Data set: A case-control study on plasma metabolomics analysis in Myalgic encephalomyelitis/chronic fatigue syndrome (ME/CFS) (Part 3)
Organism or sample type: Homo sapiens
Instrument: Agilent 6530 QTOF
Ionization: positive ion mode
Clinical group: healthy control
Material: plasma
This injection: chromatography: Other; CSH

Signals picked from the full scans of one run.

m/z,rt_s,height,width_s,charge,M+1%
197.177,536,8.3e3,200,-,-
840.708,536,6.4e3,17,1,62
532.904,536,5.7e3,6,-,-
712.648,536,3.4e3,7,1,57
548.925,536,2.8e3,20,-,-
256.819,537,3.3e3,48,-,-
368.271,537,2.5e3,23,-,-
910.759,538,3.5e3,9,-,-
867.722,538,4.8e3,6,-,-
303.310,538,3.5e3,4,-,-
822.752,538,3.1e3,5,1,63
258.097,538,3.0e3,4,-,-
165.115,538,2.4e3,6,-,-
738.655,539,7.3e3,7,1,52
272.265,539,2.5e3,7,-,-
352.107,539,3.4e3,31,-,-
808.731,539,3.4e3,8,-,-
911.752,539,2.7e3,11,-,-
606.972,539,2.6e3,40,-,-
352.246,541,4.3e3,7,-,-
548.928,541,2.9e3,14,-,-
592.953,541,2.7e3,13,-,-
265.148,541,2.6e3,6,-,-
205.188,541,2.9e3,19,-,-
206.089,542,3.9e3,31,-,-
480.396,542,3.2e3,20,-,-
834.751,542,5.0e3,7,1,59
165.111,542,3.3e3,13,-,-
238.207,543,3.5e3,9,-,-
302.142,543,3.2e3,11,-,-
848.763,543,4.4e3,7,1,86
254.823,543,3.0e3,9,-,-
943.757,544,7.2e3,9,-,-
792.698,544,3.7e3,10,-,-
302.148,544,2.8e3,5,-,-
214.091,544,2.6e3,8,-,-
283.264,544,2.6e3,9,-,-
178.121,544,2.6e3,17,-,-
195.124,544,4.0e3,5,-,-
242.126,544,3.5e3,6,-,-
861.768,544,3.2e3,9,-,-
875.790,544,3.2e3,11,-,-
868.719,544,2.8e3,4,-,-
976.832,544,2.8e3,14,-,-
138.126,545,4.7e3,46,-,-
791.694,545,8.9e3,8,-,-
748.039,545,3.1e3,62,-,-
200.075,545,2.9e3,5,-,-
944.765,546,3.8e3,9,-,-
890.776,546,6.8e3,6,1,68
874.784,546,4.3e3,10,-,-
136.063,546,3.4e3,6,-,-
256.821,546,3.2e3,7,-,-
960.853,546,2.9e3,6,1,62
866.724,547,1.0e4,15,1,71
890.782,547,7.5e3,5,1,61
764.577,547,6.6e3,5,-,-
860.766,547,5.1e3,9,-,-
258.102,547,2.8e3,8,-,-
864.759,547,2.7e3,5,-,-
936.797,547,2.6e3,15,1,55
942.753,547,1.0e4,9,-,-
254.242,547,3.1e3,16,-,-
281.168,547,2.9e3,3,-,-
153.137,548,4.6e3,34,-,-
165.112,548,3.1e3,13,-,-
715.605,548,2.9e3,12,-,-
901.804,549,4.3e3,10,1,47
199.172,549,3.3e3,12,-,-
275.274,549,3.0e3,17,-,-
140.902,549,2.7e3,6,-,-
916.771,549,3.8e3,8,-,-
136.066,549,3.4e3,10,-,-
238.211,549,2.9e3,2,-,-
714.603,550,4.8e3,12,-,-
242.120,550,2.9e3,9,-,-
134.100,550,2.6e3,6,-,-
350.303,550,2.6e3,7,-,-
886.782,551,6.1e3,11,1,80
900.799,551,5.5e3,11,-,-
369.351,551,5.1e3,10,-,-
303.304,551,3.3e3,10,-,-
821.667,551,3.0e3,10,-,-
841.714,551,2.8e3,8,-,-
435.320,552,5.8e3,81,-,-
411.183,552,2.5e3,40,-,-
413.265,553,4.4e3,38,-,-
228.104,553,3.6e3,7,-,-
784.672,553,2.8e3,4,-,-
798.694,553,2.7e3,6,1,74
454.230,553,2.4e3,10,-,-
258.100,554,3.0e3,17,-,-
860.754,554,3.0e3,5,-,-
200.074,554,2.8e3,6,-,-
300.286,555,4.4e3,41,-,-
166.097,555,3.6e3,2,-,-
791.700,555,3.0e3,3,-,-
592.951,555,2.9e3,8,-,-
785.684,555,2.5e3,6,-,-
302.147,555,4.0e3,3,-,-
252.227,555,3.5e3,14,-,-
847.686,555,3.1e3,11,-,-
368.267,555,2.9e3,4,-,-
988.831,556,5.2e3,18,-,-
884.762,556,2.6e3,14,1,71
1128.311,557,7.7e3,5,1,112
303.307,557,3.5e3,10,-,-
167.153,557,3.0e3,5,-,-
963.817,557,3.0e3,6,-,-
926.815,557,8.3e3,11,1,69
493.406,557,6.4e3,81,-,-
480.392,557,3.5e3,16,-,-
912.790,558,1.1e4,16,-,-
968.769,558,6.6e3,7,1,69
976.834,558,3.4e3,10,1,80
323.196,558,2.7e3,6,-,-
848.711,558,2.7e3,4,-,-
871.736,558,2.5e3,3,-,-
255.236,558,7.3e3,50,-,-
778.665,558,3.2e3,8,-,-
367.270,559,8.4e3,4,-,-
962.816,559,5.2e3,7,-,-
942.753,559,4.4e3,5,1,74
230.139,559,3.5e3,20,-,-
521.888,559,2.5e3,23,-,-
413.269,559,3.1e3,4,-,-
914.802,559,3.0e3,8,-,-
159.029,559,2.8e3,2,-,-
352.108,560,2.9e3,20,-,-
924.791,560,3.8e3,7,-,-
548.924,560,3.0e3,10,-,-
910.779,560,2.8e3,11,-,-
545.930,560,2.4e3,17,-,-
242.123,561,3.4e3,4,-,-
302.144,561,3.0e3,10,-,-
283.260,561,2.7e3,6,-,-
300.147,561,4.9e3,29,-,-
804.708,561,2.4e3,10,-,-
886.758,562,9.1e3,9,1,54
913.792,562,8.9e3,12,-,-
188.055,562,5.9e3,51,-,-
206.092,562,3.9e3,7,-,-
1003.850,562,2.9e3,11,-,-
956.824,562,2.4e3,12,-,-
900.735,562,5.0e3,7,-,-
480.400,562,3.8e3,2,-,-
254.242,562,3.5e3,12,-,-
368.267,562,3.2e3,6,-,-
606.978,562,2.9e3,5,-,-
200.078,563,2.9e3,11,-,-
1002.846,563,4.4e3,17,-,-
936.793,564,6.6e3,5,1,62
863.691,564,6.4e3,4,1,73
566.945,564,4.1e3,71,-,-
559.950,564,4.0e3,14,1,55
899.712,564,8.6e3,6,-,-
923.755,564,4.7e3,11,-,-
195.123,564,3.8e3,16,-,-
989.832,564,3.8e3,17,-,-
967.836,564,3.4e3,6,-,-
381.287,564,2.9e3,19,-,-
165.111,564,2.8e3,6,-,-
982.838,564,2.6e3,6,-,-
265.150,564,2.4e3,3,-,-
907.731,565,7.7e3,6,1,71
230.139,565,3.9e3,11,-,-
242.224,565,5.6e3,11,-,-
830.722,565,4.2e3,13,-,-
205.187,565,2.5e3,5,-,-
1014.846,566,6.4e3,8,-,-
947.774,566,3.2e3,9,1,58
283.266,566,2.6e3,3,-,-
194.117,566,4.5e3,17,-,-
1028.863,566,3.7e3,8,1,75
778.644,566,2.8e3,8,-,-
952.827,567,1.1e4,18,-,-
873.696,567,4.9e3,16,-,-
228.106,567,4.7e3,15,-,-
1015.848,567,4.0e3,10,-,-
910.774,567,3.5e3,15,-,-
925.791,567,2.5e3,5,-,-
740.676,568,6.2e3,6,1,54
272.259,568,2.7e3,6,-,-
969.774,568,5.7e3,7,1,94
810.748,568,3.7e3,7,-,-
242.119,568,3.1e3,10,-,-
592.952,569,2.6e3,14,-,-
938.814,570,1.3e4,17,1,72
850.782,570,8.1e3,7,1,62
968.770,570,7.5e3,6,-,-
953.833,570,7.3e3,19,1,41
924.782,570,4.3e3,10,-,-
836.767,570,1.2e4,7,1,59
824.763,570,3.4e3,6,-,-
550.628,570,3.4e3,37,-,-
198.862,570,3.0e3,9,-,-
741.683,570,3.0e3,2,-,-
822.752,570,2.9e3,6,-,-
205.190,570,2.4e3,7,-,-
994.786,571,2.7e3,8,-,-
990.843,571,2.7e3,15,-,-
480.392,572,4.6e3,12,-,-
254.242,572,3.1e3,16,-,-
524.883,572,2.6e3,8,-,-
940.822,573,4.7e3,20,-,-
258.096,573,2.7e3,5,-,-
856.738,573,8.5e3,13,1,55
135.084,573,7.3e3,61,-,-
834.750,573,5.6e3,5,1,49
269.250,573,2.9e3,33,-,-
875.780,574,5.6e3,5,-,-
797.665,574,5.6e3,7,1,52
300.146,574,5.3e3,7,-,-
883.751,574,4.3e3,4,-,-
906.763,574,4.2e3,7,-,-
551.925,574,4.0e3,8,-,-
746.684,574,3.8e3,5,-,-
732.665,574,2.5e3,6,-,-
167.152,574,2.5e3,10,-,-
662.586,575,6.1e3,6,1,56
848.763,575,4.6e3,11,-,-
138.127,575,4.5e3,13,-,-
860.767,575,6.8e3,7,1,55
252.226,575,3.3e3,28,-,-
440.216,576,3.7e3,9,-,-
238.211,576,2.8e3,2,-,-
823.680,576,1.1e4,7,1,57
874.774,576,8.1e3,16,-,-
864.783,576,3.4e3,4,-,-
195.124,577,3.2e3,9,-,-
159.030,577,3.0e3,4,-,-
238.207,578,3.5e3,4,-,-
936.805,578,2.9e3,11,-,-
937.804,578,2.9e3,5,-,-
951.812,578,2.7e3,14,-,-
254.824,578,2.6e3,8,-,-
925.733,579,6.7e3,8,-,-
236.167,579,5.2e3,2,-,-
886.780,579,1.2e4,8,1,49
970.788,579,1.2e4,6,1,70
1016.867,579,2.8e3,3,-,-
899.720,580,9.0e3,5,-,-
1203.334,580,8.1e3,5,1,97
1202.332,580,5.6e3,5,-,-
352.248,580,3.8e3,25,-,-
865.668,580,3.3e3,7,-,-
606.973,581,3.2e3,36,1,48
533.905,581,2.9e3,31,-,-
508.864,581,2.8e3,59,-,-
932.824,581,2.4e3,4,-,-
917.827,581,6.1e3,8,-,-
972.791,581,4.8e3,5,1,66
949.776,581,2.9e3,6,-,-
1040.859,581,2.6e3,6,1,87
851.705,582,4.3e3,10,-,-
199.172,582,2.8e3,6,-,-
236.167,582,4.9e3,26,-,-
302.144,582,3.8e3,17,-,-
862.765,582,3.6e3,10,-,-
715.613,583,1.0e4,5,1,52
882.753,583,5.4e3,22,-,-
559.950,583,5.2e3,39,-,-
972.809,583,4.4e3,3,-,-
809.754,583,3.6e3,6,1,49
744.664,583,8.5e3,6,-,-
195.120,583,4.3e3,24,-,-
671.577,583,3.8e3,6,-,-
695.564,583,3.1e3,6,-,-
200.075,583,2.8e3,9,-,-
754.697,583,2.5e3,9,-,-
746.673,583,2.4e3,6,-,-
730.648,584,8.2e3,5,1,53
352.247,584,4.6e3,8,-,-
780.707,584,4.4e3,7,-,-
371.355,584,3.7e3,5,-,-
822.768,584,2.7e3,5,-,-
913.800,584,9.0e3,13,-,-
566.947,584,4.4e3,20,-,-
383.323,584,2.9e3,4,-,-
494.410,584,2.5e3,7,-,-
694.561,585,9.7e3,7,-,-
808.750,585,5.6e3,6,-,-
206.087,585,4.3e3,5,-,-
709.528,585,3.0e3,7,-,-
903.761,585,7.2e3,3,-,-
911.780,585,4.2e3,13,-,-
883.757,585,4.1e3,16,-,-
435.323,585,3.6e3,8,-,-
150.025,585,3.1e3,4,-,-
664.452,585,2.7e3,3,-,-
959.684,585,2.7e3,8,1,85
892.690,585,2.7e3,10,-,-
891.840,585,2.6e3,3,-,-
238.211,586,4.6e3,13,-,-
917.702,586,3.8e3,4,-,-
778.598,586,2.8e3,10,-,-
269.250,586,2.8e3,28,-,-
933.667,586,2.8e3,7,-,-
748.038,587,3.1e3,56,-,-
893.701,587,2.6e3,6,-,-
952.827,587,1.4e4,13,1,80
927.813,587,1.2e4,12,-,-
806.724,587,9.2e3,8,1,56
550.629,587,3.2e3,15,-,-
891.685,588,4.4e3,9,-,-
592.952,588,3.4e3,38,-,-
937.798,588,2.8e3,9,-,-
962.814,588,5.4e3,6,-,-
970.819,588,3.5e3,3,-,-
959.844,588,3.2e3,9,-,-
548.927,588,3.1e3,17,-,-
545.932,588,2.9e3,8,-,-
833.742,589,9.3e3,9,1,36
903.783,589,8.1e3,4,-,-
984.859,589,3.6e3,7,1,62
918.713,589,3.3e3,3,1,76
238.207,589,2.9e3,6,-,-
239.152,589,2.7e3,3,-,-
976.831,590,7.0e3,6,1,71
963.821,590,3.8e3,6,-,-
165.112,590,2.6e3,16,-,-
1030.879,590,9.9e3,6,1,65
951.752,590,5.8e3,6,-,-
566.946,590,4.6e3,7,-,-
891.807,590,2.9e3,5,-,-
350.255,590,2.8e3,7,-,-
1002.846,590,2.5e3,7,-,-
256.819,591,3.5e3,16,-,-
975.801,591,2.9e3,5,-,-
606.980,591,2.9e3,4,1,61
252.226,592,3.4e3,13,-,-
217.107,592,2.7e3,13,-,-
943.843,593,1.0e4,16,-,-
927.799,593,6.1e3,2,-,-
228.106,593,5.0e3,21,-,-
435.321,593,4.4e3,16,-,-
381.284,593,4.3e3,42,-,-
254.242,593,3.7e3,3,-,-
338.090,593,3.7e3,6,-,-
720.577,594,1.1e4,5,1,30
764.576,594,8.2e3,80,-,-
532.901,594,5.5e3,21,-,-
368.269,594,3.2e3,10,-,-
426.199,594,3.2e3,15,-,-
849.696,594,2.8e3,5,-,-
136.069,594,2.4e3,6,-,-
771.684,594,6.4e3,7,1,38
863.713,594,5.1e3,4,-,-
903.787,594,4.1e3,3,-,-
548.924,594,3.3e3,6,-,-
944.846,594,3.3e3,12,-,-
756.664,595,1.0e4,5,1,61
138.906,595,4.6e3,10,-,-
150.028,595,2.6e3,5,-,-
697.592,595,2.6e3,6,1,71
741.628,595,1.3e4,6,1,62
770.683,596,1.2e4,4,-,-
924.003,596,3.4e3,4,-,-
735.547,596,3.1e3,6,1,74
562.950,596,6.6e3,53,-,-
205.189,596,2.4e3,3,-,-
1009.875,596,2.4e3,2,-,-
839.786,597,6.9e3,6,1,31
752.565,597,3.2e3,20,-,-
199.172,597,3.1e3,17,-,-
836.765,597,4.4e3,6,1,62
851.774,597,3.7e3,2,-,-
970.858,597,3.2e3,4,-,-
258.096,597,2.9e3,3,-,-
778.594,597,2.7e3,33,-,-
773.669,597,2.4e3,3,-,-
908.771,598,6.7e3,6,1,75
852.795,598,6.5e3,4,-,-
979.848,598,5.9e3,8,-,-
368.269,598,3.5e3,27,-,-
707.647,598,3.0e3,5,-,-
1032.895,598,2.5e3,8,-,-
838.783,599,1.2e4,6,-,-
670.561,599,9.6e3,6,1,30
1278.347,599,7.6e3,5,-,-
964.827,599,6.4e3,8,1,66
800.686,599,6.1e3,4,-,-
706.648,599,5.9e3,6,1,47
1280.350,599,3.8e3,6,-,-
983.877,599,2.5e3,4,-,-
1276.348,599,5.8e3,5,1,125
721.666,599,3.5e3,5,-,-
1316.133,599,3.4e3,4,-,-
230.139,600,3.6e3,7,-,-
238.208,600,3.1e3,4,-,-
1281.348,600,2.7e3,5,-,-
862.781,601,9.9e3,8,1,59
464.373,601,5.9e3,60,-,-
1279.345,601,4.9e3,6,-,-
911.769,601,4.0e3,5,-,-
138.128,601,3.1e3,3,-,-
252.228,601,2.8e3,3,-,-
863.776,601,6.4e3,5,-,-
934.793,601,5.5e3,4,-,-
797.732,601,3.8e3,4,-,-
